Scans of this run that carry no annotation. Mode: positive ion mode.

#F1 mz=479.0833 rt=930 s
{"mz_values": [109.0275,121.1024,139.0787,153.0164,167.0694,168.0759,187.0931,247.0593,303.0463,304.0515,307.2579],
 "intensity_values": [135,49,79,96,999,111,59,101,251,116,86]}

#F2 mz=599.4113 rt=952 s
{"mz_values": [83.0485,93.0706,119.0863,121.0984,133.9619,135.0814,145.0982,149.0953,149.1480,151.0754,165.0886,171.1152,189.1266,194.1121,197.1273,221.1506,233.1548,266.1672,323.1984,493.1296,494.6857,599.4119],
 "intensity_values": [125,217,173,120,96,135,99,217,188,132,161,185,96,106,118,128,171,135,104,118,142,999]}

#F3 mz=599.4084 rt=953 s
{"mz_values": [81.0689,95.0845,121.0987,122.0667,133.0972,147.0792,151.0751,157.1030,165.0907,175.1488,183.1198,187.1128,193.1018,209.1310,213.1661,215.1387,223.1494,233.1319,233.1556,415.2793,507.3443,599.4084],
 "intensity_values": [162,122,124,114,114,246,157,150,381,217,114,138,162,279,122,122,126,124,355,119,226,999]}

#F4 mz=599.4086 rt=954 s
{"mz_values": [69.0347,95.0498,105.0714,119.0847,137.0941,145.0988,149.0967,151.0737,157.1015,167.1048,181.0985,183.1191,197.1339,203.1420,221.1489,222.1569,233.1552,235.1442,287.2014,307.1713,507.3532,599.4127],
 "intensity_values": [142,155,211,200,101,142,134,214,104,128,107,97,125,131,121,198,240,105,149,102,157,999]}

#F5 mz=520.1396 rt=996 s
{"mz_values": [97.1009,161.1287,177.9925,288.0284,289.0894,300.0770,301.0895,328.0755,329.0772,356.0628,357.0738,358.0870,359.0828,360.0885,487.2983],
 "intensity_values": [48,59,51,40,47,57,41,41,179,38,93,999,147,56,51]}

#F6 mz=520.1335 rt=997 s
{"mz_values": [73.0322,81.0330,97.0299,97.0636,115.0402,239.8189,256.1453,263.0341,300.0771,328.0723,329.0807,330.0847,332.0865,339.1974,356.0686,357.0741,358.0827,358.9405,359.0872,360.0829,421.6661],
 "intensity_values": [42,38,76,56,51,37,67,50,65,74,154,99,34,48,46,61,999,44,246,48,72]}

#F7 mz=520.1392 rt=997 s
{"mz_values": [85.0259,177.0559,201.0160,300.0788,301.0812,329.0806,330.0840,356.0733,358.0819,359.0786,360.0956],
 "intensity_values": [69,53,60,114,109,318,98,62,999,197,118]}

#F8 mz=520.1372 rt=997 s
{"mz_values": [85.0280,145.0509,270.7907,300.0862,301.0874,323.9920,328.0866,329.0812,330.0844,332.0846,339.7675,349.2535,356.0585,357.0789,358.0834,359.0553,359.0887,422.0792,425.1977],
 "intensity_values": [48,58,50,46,51,54,32,99,103,33,41,34,79,83,999,40,206,39,41]}

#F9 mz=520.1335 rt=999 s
{"mz_values": [300.0782,328.0771,328.8956,329.0805,330.0884,357.0901,358.0835,359.0879],
 "intensity_values": [95,39,32,125,70,47,999,265]}

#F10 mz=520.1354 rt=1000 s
{"mz_values": [300.0784,329.0811,330.0868,357.0782,358.0833,359.0892,360.0921],
 "intensity_values": [40,107,46,62,999,231,56]}

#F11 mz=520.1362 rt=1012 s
{"mz_values": [53.0392,69.0354,85.0279,133.9731,144.9637,145.0449,184.0744,219.0331,300.0717,329.0773,329.1113,330.0797,343.0574,356.0657,356.1904,357.0736,358.0844,359.0866,360.0880,480.7677],
 "intensity_values": [83,37,31,57,35,47,41,44,87,76,56,71,58,45,43,202,999,160,31,44]}

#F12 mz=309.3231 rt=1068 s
{"mz_values": [67.0643,84.0681,96.9293,97.0742,105.0691,126.1116,151.9376,161.9684,237.2332,258.8828,290.8920,309.3247],
 "intensity_values": [70,332,125,350,79,70,44,88,62,81,46,999]}

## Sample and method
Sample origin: Nepenthes x ventrata
Acquired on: Bruker Daltonics maXis series
Method: concentrated injection, positive mode
Treatment: fed Drosophila melanogaster
Time: 72 h
Extract: polar (methanol buffer)
Material: leaf blade
Data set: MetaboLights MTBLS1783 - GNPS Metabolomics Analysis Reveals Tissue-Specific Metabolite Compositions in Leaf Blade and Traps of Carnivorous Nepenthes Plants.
